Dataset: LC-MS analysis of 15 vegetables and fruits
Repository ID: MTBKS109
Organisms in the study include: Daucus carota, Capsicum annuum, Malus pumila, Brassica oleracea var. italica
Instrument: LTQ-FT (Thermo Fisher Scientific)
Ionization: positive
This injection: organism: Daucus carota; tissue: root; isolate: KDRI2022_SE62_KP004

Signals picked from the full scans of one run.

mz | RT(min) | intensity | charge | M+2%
834.608 | 99.31 | 5.0e3 | - | -
371.101 | 99.36 | 1.0e4 | - | -
1076.307 | 99.36 | 8.9e3 | - | -
524.303 | 99.36 | 4.0e3 | - | -
445.120 | 99.41 | 6.2e4 | 1 | 22
617.418 | 99.41 | 2.3e4 | 1 | -
463.131 | 99.41 | 1.9e4 | - | -
429.088 | 99.41 | 1.4e4 | - | -
612.174 | 99.41 | 1.0e4 | - | -
297.242 | 99.47 | 1.1e4 | - | -
612.644 | 99.52 | 3.1e4 | - | -
1286.173 | 99.52 | 2.9e4 | 1 | -
967.415 | 99.52 | 1.7e4 | - | -
751.771 | 99.52 | 1.4e4 | - | -
560.322 | 99.52 | 1.4e4 | - | -
615.404 | 99.52 | 1.3e4 | - | -
324.207 | 99.52 | 9.9e3 | - | -
309.261 | 99.52 | 8.4e3 | - | -
746.568 | 99.52 | 7.6e3 | - | -
738.561 | 99.59 | 7.6e4 | 1 | -
869.762 | 99.59 | 5.7e4 | 1 | -
677.020 | 99.59 | 5.3e4 | - | -
1250.145 | 99.59 | 5.0e4 | 1 | 78
614.739 | 99.59 | 3.9e4 | - | -
824.670 | 99.59 | 3.9e4 | 1 | -
750.203 | 99.59 | 3.8e4 | - | -
345.282 | 99.59 | 3.4e4 | 1 | -
747.086 | 99.59 | 3.2e4 | - | -
962.241 | 99.59 | 2.9e4 | - | -
964.821 | 99.59 | 2.8e4 | - | -
801.658 | 99.59 | 2.8e4 | - | -
610.566 | 99.59 | 2.4e4 | - | -
674.482 | 99.59 | 2.3e4 | - | -
484.400 | 99.59 | 1.8e4 | - | -
670.710 | 99.59 | 1.6e4 | - | -
615.786 | 99.59 | 1.5e4 | - | -
570.460 | 99.59 | 1.3e4 | - | -
577.373 | 99.59 | 1.3e4 | - | -
582.399 | 99.59 | 1.1e4 | - | -
271.188 | 99.59 | 1.1e4 | - | -
